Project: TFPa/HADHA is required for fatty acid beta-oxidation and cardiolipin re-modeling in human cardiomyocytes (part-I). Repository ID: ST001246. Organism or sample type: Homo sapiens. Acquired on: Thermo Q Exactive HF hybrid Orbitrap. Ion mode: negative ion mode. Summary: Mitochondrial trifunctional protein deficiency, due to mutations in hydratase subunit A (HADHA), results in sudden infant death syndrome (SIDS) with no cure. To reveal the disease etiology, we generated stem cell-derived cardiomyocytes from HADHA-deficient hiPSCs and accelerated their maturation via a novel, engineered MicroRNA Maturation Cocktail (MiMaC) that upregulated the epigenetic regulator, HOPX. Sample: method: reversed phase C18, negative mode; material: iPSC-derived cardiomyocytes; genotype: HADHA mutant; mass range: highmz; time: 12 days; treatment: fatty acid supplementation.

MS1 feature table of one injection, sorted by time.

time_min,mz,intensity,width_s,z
8.77,1224.9143,2.3e4,3,-
8.78,1473.4867,2.4e4,1,-
8.79,1523.9876,1.5e5,9,-
8.79,1624.9765,1.3e5,3,-
8.79,1633.9669,7.0e4,3,-
8.79,1437.9717,6.5e4,3,-
8.79,1408.9468,5.2e4,3,-
8.79,1571.9470,8.0e4,6,-
8.80,1614.9246,2.7e4,2,-
8.80,1464.4845,3.8e4,2,2
8.80,1600.0053,6.6e4,5,-
8.81,1454.2176,1.9e5,6,-
8.81,1490.9445,1.9e5,7,1
8.81,1452.2716,1.7e5,4,2
8.81,1543.9670,1.6e5,7,-
8.81,1631.9693,1.6e5,6,-
8.81,1553.9269,1.4e5,4,1
8.81,1451.6607,9.1e4,3,-
8.81,1436.9965,8.2e4,2,-
8.81,1480.4483,8.0e4,2,-
8.81,1625.9754,6.0e4,2,-
8.81,1570.9450,5.1e4,2,-
8.81,1623.9661,1.4e5,6,-
8.81,1459.0061,8.6e4,1,-
8.82,1580.9607,6.8e4,3,-
8.82,1552.9169,1.9e5,5,-
8.82,1451.7189,1.6e5,5,-
8.82,1534.9311,1.6e5,6,-
8.82,1567.9392,9.6e4,3,-
8.82,1452.3320,7.1e4,6,-
8.82,1514.9767,6.3e4,1,-
8.82,1223.9101,5.7e4,3,-
8.82,1409.9674,4.4e4,2,-
8.82,1463.4737,3.2e4,3,-
8.83,1632.9693,1.9e5,4,-
8.83,1458.0112,1.7e5,5,-
8.83,1569.9425,7.7e4,4,-
8.83,1572.9536,7.1e4,4,-
8.83,1593.9373,2.7e4,1,-
8.83,1638.9954,1.4e5,7,-
8.83,1454.1754,1.1e5,6,-
8.83,1222.9106,3.1e4,2,-
8.83,1438.9853,3.0e4,2,-
8.84,1484.4800,1.2e5,3,-
8.84,1539.9851,6.9e4,3,-
8.84,1464.9927,4.5e4,2,-
8.85,1637.9874,1.7e5,5,-
8.85,1477.7894,1.3e5,4,1
8.85,1485.9859,6.7e4,1,-
8.85,1767.2681,5.6e4,4,-
8.85,1634.9523,4.7e4,2,-
8.85,1474.4733,4.3e4,1,-
8.86,1516.9615,9.4e4,6,-
8.86,1658.9892,7.7e4,2,-
8.86,1485.4777,7.4e4,3,-
8.86,1484.0048,6.8e4,7,-
8.86,1478.7322,4.4e4,4,-
8.86,1462.0118,3.9e4,2,-
8.86,1497.4794,3.9e4,2,-
8.86,1438.9844,2.5e4,5,-
8.86,1408.9610,2.2e4,3,-
8.86,1478.2315,1.2e5,5,-
8.86,1387.9619,7.2e4,2,1
8.86,1552.9414,6.2e4,3,-
8.86,1618.9468,6.2e4,1,-
8.86,1614.9412,5.8e4,2,-
8.86,1544.9781,5.5e4,1,-
8.86,1653.9464,4.1e4,4,-
8.86,1655.9497,3.9e4,2,1
8.86,1484.9810,1.5e5,1,-
8.86,1222.9128,4.1e4,1,-
8.87,1595.9601,3.4e4,4,-
8.88,1521.9745,1.7e5,5,1
8.88,1479.2338,1.3e5,5,-
8.88,1517.9662,6.5e4,5,-
8.88,1613.9388,6.4e4,2,-
8.88,1479.2957,4.2e4,2,-
8.88,1645.9540,3.8e4,4,1
8.88,1705.9699,3.8e4,4,-
8.88,1654.9504,3.6e4,2,-
8.88,1279.9883,3.3e4,3,-
8.88,1498.4879,2.9e4,2,-
8.88,1719.9795,2.7e4,3,-
8.88,1575.9823,1.9e5,5,1
8.88,1567.9814,1.6e5,6,1
8.88,1435.9870,1.6e5,4,-
8.88,1562.9845,1.4e5,5,-
8.88,1515.9589,1.2e5,5,-
8.88,1640.9569,1.1e5,3,-
8.88,1604.9832,7.2e4,4,-
8.88,1618.9457,6.1e4,2,-
8.88,1373.9480,5.9e4,7,-
8.88,1597.9628,5.7e4,3,1
8.88,1486.0026,4.5e4,2,-
8.89,1415.9873,1.1e5,4,-
8.89,1561.9584,9.8e4,6,-
8.89,1574.9075,4.1e4,8,-
8.89,1600.9201,3.9e4,4,-
8.89,1555.0415,2.4e4,3,-
8.89,1589.9975,2.8e4,7,-
8.89,1278.9790,2.5e4,2,-
8.90,1649.9841,1.1e5,4,1
8.90,1615.9224,6.3e4,5,1
8.90,1659.9833,5.6e4,5,1
8.90,1635.9507,4.8e4,3,1
8.90,1699.9396,3.7e4,2,-
8.90,1626.0124,3.5e4,2,1
8.90,1706.9725,3.4e4,3,-
8.90,1610.9856,3.1e4,3,-
8.90,1732.9882,2.7e4,4,1
8.90,1596.9468,2.4e4,3,-
8.90,1685.9682,2.4e4,2,1
8.90,1518.9692,2.4e4,4,-
8.90,1742.9574,2.2e4,2,-
8.90,1459.0049,2.2e4,3,-
8.90,1664.0042,1.4e5,2,1
8.90,1563.9898,1.3e5,5,1
8.90,1639.9723,9.7e4,7,-
8.90,1436.9750,8.9e4,5,1
8.90,1657.9835,8.9e4,5,-
8.90,1641.9549,8.7e4,3,-
8.90,1603.9811,8.0e4,5,-
8.90,1642.9357,6.9e4,4,1
8.90,1667.9786,6.0e4,1,-
8.90,1605.9819,5.3e4,4,1
8.90,1374.9489,5.0e4,2,-
8.90,1679.9671,4.5e4,5,-
8.90,1416.9903,3.7e4,2,-
8.90,1620.9496,3.2e4,4,-
8.90,1540.9795,3.2e4,3,-
8.90,1697.9269,3.1e4,2,-
8.90,1682.9591,3.0e4,2,1
8.90,1590.9005,3.0e4,1,-
8.90,1554.0417,2.9e4,3,-
8.90,1692.9725,2.8e4,1,-
8.90,1509.0436,2.6e4,1,-
8.90,1695.9525,2.5e4,1,-
8.90,1720.9908,2.3e4,2,-
8.91,1662.9466,2.6e4,5,-
8.91,1617.9121,5.8e4,3,-
8.91,1601.9159,2.4e4,3,-
8.92,1599.9245,2.5e4,2,-
8.92,1687.9779,2.2e4,2,-
8.92,1593.9813,2.2e4,5,-
8.92,1745.9924,2.2e4,2,-
8.92,1698.9350,2.2e4,4,-
8.92,1666.9829,6.5e4,6,-
8.92,1619.9376,3.9e4,1,-
8.92,1477.8369,3.6e4,1,-
8.92,1721.9607,2.4e4,3,1
8.93,1461.9989,1.8e5,8,1
8.93,1661.9634,3.3e4,4,-
8.93,1680.9722,2.9e4,6,-
8.93,1669.9554,2.8e4,11,1
8.93,1724.9515,2.6e4,1,1
8.94,1443.0072,5.3e4,6,-
8.94,1723.9586,2.6e4,4,-
8.94,1690.0167,2.5e4,2,-
8.96,1486.0212,3.8e4,7,1
8.96,1619.4005,2.8e4,4,-
8.96,1610.3744,2.8e4,4,-
8.97,1547.9931,3.3e4,8,-
8.97,1611.3704,2.9e4,4,1
8.98,1620.4052,2.4e4,4,1
8.99,1409.9866,1.1e5,5,1
8.99,1487.9963,8.3e4,6,1
8.99,1608.0199,7.0e4,5,1
8.99,1349.9486,5.9e4,6,1
8.99,1431.9689,3.2e4,3,1
8.99,1371.9310,2.3e4,6,1
9.00,1609.9954,4.5e4,13,1
9.00,1548.9961,3.3e4,6,-
9.00,1594.0062,2.6e4,4,1
9.00,1589.0007,3.0e4,4,-
9.03,1492.0364,3.2e4,5,-
9.03,1554.0429,2.5e4,3,-
9.03,1532.0557,6.4e4,6,-
9.04,1397.9459,1.1e5,8,-
9.04,1553.0335,7.2e4,4,-
9.05,1493.0428,3.8e4,4,-
9.06,1614.9906,8.8e4,4,-
9.06,1552.0274,6.8e4,4,-
9.06,1481.9180,4.3e4,3,1
9.06,1530.9365,3.0e4,6,-
9.06,1566.8965,2.9e4,2,1
9.06,1643.9545,2.3e4,2,-
9.06,1486.9470,2.2e4,4,-
9.06,1437.0070,1.1e5,8,1
9.06,1398.9496,9.3e4,7,-
9.06,1600.9757,6.2e4,5,-
9.06,1511.9407,5.3e4,5,-
9.06,1631.9557,3.3e4,4,-
9.06,1445.9453,3.2e4,6,1
9.06,1698.9581,2.4e4,3,-
9.07,1589.9394,5.7e4,3,1
9.07,1668.9560,2.4e4,2,-
9.07,1597.9579,2.3e4,3,-
9.07,1603.9572,2.3e4,2,-
9.07,1629.9529,2.9e4,3,1
9.07,1472.9627,1.4e5,7,-
